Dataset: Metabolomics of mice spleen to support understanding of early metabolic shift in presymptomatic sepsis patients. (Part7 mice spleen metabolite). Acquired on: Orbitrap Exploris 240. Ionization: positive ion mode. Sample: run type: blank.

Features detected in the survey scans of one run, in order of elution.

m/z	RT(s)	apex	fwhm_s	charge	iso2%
176.143	400	2.4e4	6	-	-
271.227	400	2.3e4	8	-	-
198.160	401	2.7e5	4	-	-
416.249	401	2.4e5	3	-	-
253.116	401	1.8e5	4	-	-
186.112	401	1.3e5	4	-	-
231.134	401	6.5e4	5	-	-
147.092	401	4.5e4	3	-	-
386.238	401	3.7e4	4	-	-
134.060	401	3.2e4	3	-	-
181.116	401	2.8e4	15	-	-
140.107	401	2.5e4	3	-	-
199.126	402	1.9e5	19	-	-
144.102	402	5.6e4	77	-	-
158.154	402	3.6e4	79	-	-
331.889	402	3.0e4	56	-	-
285.094	402	2.8e4	13	-	-
165.112	402	2.5e4	7	-	-
115.039	402	2.1e4	6	-	-
267.180	403	3.3e5	5	1	-
143.107	403	2.1e5	25	-	-
165.091	403	1.9e5	6	-	-
736.911	403	1.2e5	3	2	-
506.317	403	1.2e5	3	-	-
148.039	403	1.0e5	5	-	-
253.068	403	5.8e4	22	-	-
170.021	403	5.2e4	3	-	-
284.207	403	4.2e4	7	-	-
165.066	403	3.0e4	4	-	-
256.154	403	2.8e4	6	-	-
600.698	403	2.7e4	11	-	-
522.753	403	2.6e4	4	-	-
251.185	403	2.4e4	6	-	-
141.031	403	2.3e4	7	-	-
167.107	403	3.8e5	8	1	-
183.101	403	2.3e5	12	1	-
73.065	403	2.1e5	7	-	-
149.117	403	9.3e4	3	-	-
356.192	403	8.8e4	3	-	-
149.096	403	5.3e4	28	-	-
156.138	403	3.1e4	8	-	-
240.152	403	2.5e4	10	-	-
336.931	403	2.4e4	10	-	-
679.398	404	2.4e5	3	2	-
578.339	404	2.2e5	3	-	-
129.091	404	1.0e5	5	-	-
233.175	404	4.9e4	184	-	-
177.091	404	4.1e4	4	-	-
317.121	404	3.5e4	11	-	-
306.191	405	3.8e5	3	-	-
194.025	405	1.2e5	4	-	-
399.134	405	8.7e4	3	-	-
240.180	405	6.2e4	3	-	-
173.078	405	5.7e4	12	-	-
227.022	405	4.9e4	6	-	-
280.139	405	4.3e4	15	-	-
231.086	405	4.0e4	4	-	-
123.117	405	3.6e5	3	-	-
209.115	405	2.9e5	3	-	-
107.085	405	2.2e5	11	-	-
271.115	405	9.7e4	4	-	-
324.165	405	8.1e4	7	-	-
169.133	405	5.7e4	3	-	-
190.086	405	4.2e4	12	-	-
365.105	405	3.5e4	56	-	-
310.150	406	3.6e5	5	1	-
293.123	406	2.4e5	4	-	-
460.275	406	2.2e5	3	-	-
550.344	406	1.1e5	3	-	-
221.115	406	3.2e4	5	-	-
216.123	406	3.1e4	7	-	-
376.820	406	2.9e4	75	-	-
200.165	406	2.8e4	12	-	-
281.900	406	2.8e4	12	-	-
316.850	406	2.4e4	12	-	-
117.091	407	2.1e5	10	-	-
276.116	407	9.9e4	5	-	-
163.112	407	5.4e4	11	-	-
130.123	407	3.7e4	13	-	-
152.969	407	3.6e4	73	-	-
260.149	407	3.1e4	6	-	-
133.101	407	3.1e4	3	-	-
199.133	407	2.7e4	8	-	-
94.065	407	2.6e4	14	-	-
251.200	407	2.5e4	5	-	-
652.016	407	1.3e5	3	-	-
173.081	407	1.1e5	3	-	-
402.270	407	1.0e5	6	-	-
622.364	407	9.2e4	3	-	-
267.084	407	8.1e4	3	-	-
91.054	407	6.2e4	8	-	-
227.091	407	5.5e4	4	-	-
294.920	407	2.9e4	16	-	-
215.125	408	2.4e5	6	-	-
400.218	408	1.0e5	3	-	-
139.123	408	8.8e4	3	-	-
292.212	408	6.8e4	3	-	-
248.900	408	6.6e4	93	-	-
105.070	408	5.0e4	5	-	-
175.133	408	3.7e4	4	-	-
253.105	408	3.2e4	17	-	-
282.115	408	2.9e4	5	-	-
188.093	409	2.3e5	3	-	-
88.022	409	1.9e5	4	-	-
328.233	409	1.8e5	5	-	-
311.206	409	1.4e5	4	-	-
297.217	409	1.4e5	3	-	-
283.152	409	5.9e4	18	-	-
192.102	409	4.3e4	7	-	-
213.149	409	3.5e4	9	-	-
237.221	409	2.8e4	10	-	-
504.302	409	2.3e5	3	1	-
350.217	409	1.7e5	3	-	-
127.075	409	1.1e5	38	-	-
594.370	409	8.4e4	3	-	-
131.052	409	7.6e4	3	-	-
198.185	409	5.6e4	93	-	-
198.149	409	4.6e4	8	-	-
127.087	409	2.6e4	36	-	-
155.118	409	2.5e4	6	-	-
304.696	410	2.2e5	3	-	-
296.183	410	1.7e5	3	-	-
342.212	410	8.9e4	3	-	-
333.699	410	8.2e4	3	-	-
143.070	410	6.2e4	29	-	-
85.028	410	3.5e4	30	-	-
157.122	410	2.8e4	5	-	-
152.107	411	2.9e5	3	-	-
153.091	411	2.7e5	7	-	-
211.133	411	2.4e5	30	-	-
202.144	411	2.3e5	4	-	-
125.096	411	2.2e5	21	-	-
135.080	411	1.8e5	4	-	-
142.123	411	1.6e5	4	-	-
203.128	411	1.3e5	3	-	-
231.123	411	9.2e4	3	-	-
182.118	411	8.7e4	5	-	-
124.112	411	5.9e4	3	-	-
79.054	411	4.9e4	4	-	-
98.096	411	4.1e4	42	-	-
243.195	411	3.4e4	85	-	-
232.154	411	2.8e5	3	-	-
214.144	411	2.1e5	3	-	-
757.448	411	1.7e5	3	2	-
154.123	411	1.2e5	5	-	-
446.296	411	8.2e4	4	-	-
254.137	411	5.7e4	3	-	-
386.780	411	2.9e4	66	-	-
187.133	412	1.5e5	5	-	-
210.089	412	1.1e5	4	-	-
67.054	412	5.8e4	7	-	-
141.000	412	5.0e4	163	-	-
84.081	412	3.8e4	53	-	-
326.709	413	4.3e5	3	2	-
109.101	413	3.8e5	5	-	-
335.223	413	2.4e5	3	-	-
548.328	413	1.8e5	3	-	-
318.196	413	1.7e5	3	-	-
364.225	413	1.6e5	3	-	-
255.121	413	1.0e5	5	-	-
287.148	413	8.6e4	23	-	-
242.115	413	7.6e4	3	-	-
111.044	413	6.5e4	8	-	-
229.107	413	5.1e4	6	-	-
212.164	413	4.6e4	8	-	-
83.049	413	4.6e4	14	-	-
394.244	413	3.9e4	3	-	-
364.834	413	3.5e4	30	-	-
718.721	414	3.7e5	3	3	-
372.259	414	1.7e5	4	-	-
258.134	414	1.4e5	3	-	-
781.211	414	1.2e5	4	-	-
98.079	414	4.3e4	31	-	-
332.860	414	4.1e4	21	-	-
140.107	414	4.2e5	3	-	-
95.085	414	4.0e5	5	-	-
283.105	414	2.7e5	3	-	-
112.112	414	1.4e5	3	-	-
781.099	414	6.5e4	3	-	-
348.722	415	4.0e5	3	2	-
386.239	415	1.4e5	3	-	-
237.170	415	1.0e5	9	-	-
490.322	415	6.8e4	4	-	-
127.112	415	6.2e4	11	-	-
163.039	415	5.4e4	6	-	-
357.236	415	3.9e5	3	2	-
173.081	415	1.7e5	3	-	-
234.134	415	1.3e5	3	-	-
239.089	415	7.1e4	7	-	-
180.102	415	6.9e4	11	-	-
299.149	415	6.4e4	3	-	-
230.890	415	3.5e4	39	-	-
689.710	416	2.6e5	3	3	-
488.270	416	8.8e4	3	-	-
444.807	416	5.7e4	48	-	-
298.163	417	2.7e5	3	-	-
258.170	417	1.5e5	3	-	-
408.252	417	1.3e5	3	-	-
416.286	417	1.2e5	4	-	-
201.112	417	1.0e5	5	-	-
934.405	417	7.0e4	8	-	-
223.094	417	6.0e4	29	-	-
272.197	417	3.1e5	3	-	-
370.736	417	2.8e5	3	-	-
740.464	417	2.6e5	3	-	-
199.180	417	2.5e5	27	-	-
860.861	417	1.9e5	3	-	-
881.553	417	1.0e5	5	-	-
934.819	417	9.9e4	5	-	-
182.154	417	5.7e4	3	-	-
454.767	417	4.8e4	43	-	-
181.086	417	4.7e4	7	-	-
453.344	418	3.9e5	3	-	-
115.075	418	3.3e5	4	-	-
182.190	418	2.5e5	3	-	-
177.112	418	9.4e4	5	-	-
199.096	418	8.9e4	6	-	-
936.756	418	8.7e4	3	-	-
936.458	418	7.0e4	4	-	-
216.099	418	6.6e4	7	-	-
933.465	419	3.3e5	3	1	-
933.347	419	3.0e5	4	-	-
933.405	419	2.9e5	3	-	-
933.525	419	2.3e5	3	1	-
933.583	419	2.2e5	4	1	-
933.229	419	1.8e5	3	-	-
936.578	419	1.4e5	5	-	-
934.758	419	1.3e5	3	-	-
933.703	419	1.3e5	3	1	-
213.146	419	1.1e5	3	-	-
151.075	419	1.1e5	4	-	-
881.662	419	5.6e4	3	-	-
166.086	419	4.8e4	33	-	-
933.288	419	2.4e5	5	-	-
933.643	419	2.4e5	3	1	-
392.749	419	2.2e5	3	-	-
281.196	419	1.5e5	7	-	-
933.169	419	1.4e5	3	-	-
784.490	419	1.2e5	3	-	-
936.520	419	1.1e5	3	-	-
632.336	419	9.6e4	3	-	-
886.668	420	2.5e5	3	-	-
426.212	420	2.5e5	3	-	-
886.869	420	2.0e5	3	-	-
342.189	420	1.8e5	3	-	-
886.467	420	1.6e5	4	-	-
887.069	420	1.3e5	3	-	-
452.278	420	1.2e5	3	-	-
460.312	420	8.3e4	3	-	-
155.070	420	7.7e4	12	-	-
887.270	420	7.1e4	3	-	-
288.922	420	5.9e4	25	-	-
739.225	420	5.4e4	3	-	-
136.990	420	4.2e4	92	-	-
195.099	421	3.3e5	3	-	-
277.128	421	3.3e5	3	-	-
252.207	421	3.0e5	3	-	-
299.110	421	2.4e5	3	-	-
294.155	421	2.0e5	3	-	-
175.097	421	1.1e5	3	-	-
157.086	421	1.0e5	7	-	-
352.160	421	5.8e4	3	-	-
84.081	421	5.6e4	10	-	-
332.860	421	4.0e4	3	-	-
227.212	422	3.5e5	3	-	-
294.215	422	2.5e5	3	-	-
117.070	422	9.4e4	5	-	-
236.072	422	7.7e4	65	-	-
189.112	422	7.3e4	3	-	-
304.212	422	6.5e4	3	-	-
203.128	422	5.4e4	7	-	-
212.176	422	3.9e5	3	-	-
756.449	422	2.1e5	3	2	-
116.107	422	1.8e5	11	-	-
143.118	422	1.1e5	3	-	-
72.044	422	8.6e4	101	-	-
249.170	422	8.3e4	5	-	-
245.138	422	7.9e4	4	-	-
231.159	422	7.6e4	6	-	-
168.102	422	5.2e4	45	-	-
159.102	422	5.2e4	9	-	-
271.152	422	5.0e4	5	-	-
141.001	422	4.4e4	7	-	-
266.223	423	2.6e5	3	-	-
99.044	423	1.4e5	22	-	-
934.888	423	1.1e5	6	-	-
225.110	423	1.0e5	57	-	-
333.300	423	7.3e4	96	-	-
83.049	423	4.4e4	5	-	-
257.211	423	4.0e4	3	-	-
119.090	423	3.9e4	5	-	-
141.091	424	2.0e5	19	-	-
158.118	424	2.0e5	4	-	-
213.110	424	1.5e5	4	-	-
87.044	424	1.2e5	29	-	-
723.394	424	1.1e5	4	-	-
935.292	424	1.1e5	3	-	-
325.222	424	1.0e5	5	-	-
935.092	424	9.8e4	4	-	-
271.115	424	9.5e4	9	-	-
342.249	424	8.8e4	5	-	-
111.117	424	8.7e4	9	-	-
294.118	424	6.5e4	3	-	-
504.339	424	6.4e4	5	-	-
181.085	424	6.3e4	6	-	-
163.112	424	4.4e4	5	-	-
453.344	424	4.1e5	3	-	-
228.159	424	9.5e4	3	-	-
190.077	424	7.4e4	52	-	-
843.452	424	7.2e4	6	-	-
283.263	424	6.9e4	186	-	-
243.122	424	6.9e4	15	-	-
163.075	424	3.8e4	3	-	-
296.899	424	3.6e4	7	-	-
836.970	425	2.0e5	3	-	-
123.080	425	1.7e5	38	-	-
339.228	425	1.6e5	3	-	-
83.086	425	8.7e4	39	-	-
69.070	425	8.6e4	9	-	-
217.068	425	8.3e4	54	-	-
221.138	425	7.5e4	5	-	-
106.086	425	3.9e4	6	-	-
827.783	426	8.4e4	3	-	-
298.877	426	7.3e4	38	-	-
70.065	426	5.4e4	71	-	-
209.154	426	5.2e4	8	-	-
279.102	426	4.8e4	4	-	-
113.071	426	4.6e4	95	-	-
793.454	426	2.1e5	3	1	-
104.071	426	5.6e4	342	-	-
284.295	426	5.2e4	4	-	-
245.138	427	2.8e5	3	-	-
285.131	427	1.5e5	3	-	-
115.037	427	1.1e5	82	-	-
386.275	427	1.0e5	5	-	-
306.155	427	3.1e5	3	-	-
343.137	427	2.3e5	3	-	-
390.120	427	1.8e5	3	-	-
311.110	427	1.4e5	3	-	-
229.107	427	1.3e5	3	-	-
184.133	428	2.3e5	4	-	-
846.299	428	2.0e5	3	2	-
846.127	428	1.4e5	2	3	-
301.162	429	3.5e5	3	-	-
277.141	429	2.9e5	3	-	-
269.136	429	2.6e5	4	-	-
128.107	429	2.0e5	6	-	-
246.170	429	1.1e5	5	-	-
90.091	429	9.9e4	57	-	-
460.780	429	9.5e4	23	-	-
114.066	429	8.9e4	60	-	-
419.316	429	7.1e4	178	-	-
107.085	429	4.3e5	7	-	-
169.122	429	3.7e5	7	-	-
168.138	429	2.1e5	7	-	-
856.470	429	1.7e5	3	-	-
856.677	429	1.6e5	4	-	-
187.133	429	1.5e5	7	-	-
208.131	429	1.4e5	3	-	-
430.301	429	1.4e5	4	-	-
240.158	429	9.2e4	5	-	-
88.112	429	7.5e4	54	-	-
450.825	429	7.5e4	24	-	-
321.131	430	2.8e5	3	-	-
186.149	430	2.3e5	5	-	-
81.070	430	1.9e5	13	-	-
116.986	430	1.5e5	71	-	-
113.096	430	1.4e5	8	-	-
97.065	430	1.2e5	32	-	-
196.170	430	1.2e5	158	-	-
101.096	430	9.8e4	27	-	-
191.104	431	2.8e5	3	-	-
314.850	431	2.0e5	64	-	-
163.075	431	1.9e5	5	-	-
197.117	431	1.4e5	15	-	-
130.963	431	1.1e5	51	-	-
308.900	431	1.0e5	103	-	-
267.925	431	9.2e4	3	-	-
228.150	432	3.8e5	2	-	-
99.080	432	1.3e5	9	-	-
643.407	433	3.7e5	3	2	-
434.275	433	2.8e5	3	-	-
139.112	433	1.4e5	9	-	-
121.101	433	1.0e5	17	-	-
290.160	433	7.0e4	3	-	-
665.419	433	3.5e5	3	-	-
117.091	433	2.7e5	6	-	-
207.159	433	2.5e5	7	-	-
207.099	433	1.4e5	11	-	-
175.133	433	1.2e5	3	-	-
86.096	433	7.5e4	3	-	-
687.433	434	2.6e5	3	-	-
205.988	434	1.0e5	30	-	-
85.065	434	9.8e4	59	-	-
193.143	434	8.6e4	5	-	-
131.961	434	8.2e4	4	-	-
101.060	435	3.9e5	7	-	-
235.154	435	1.7e5	3	-	-
131.107	435	1.6e5	3	-	-
279.159	435	9.9e4	7	-	-
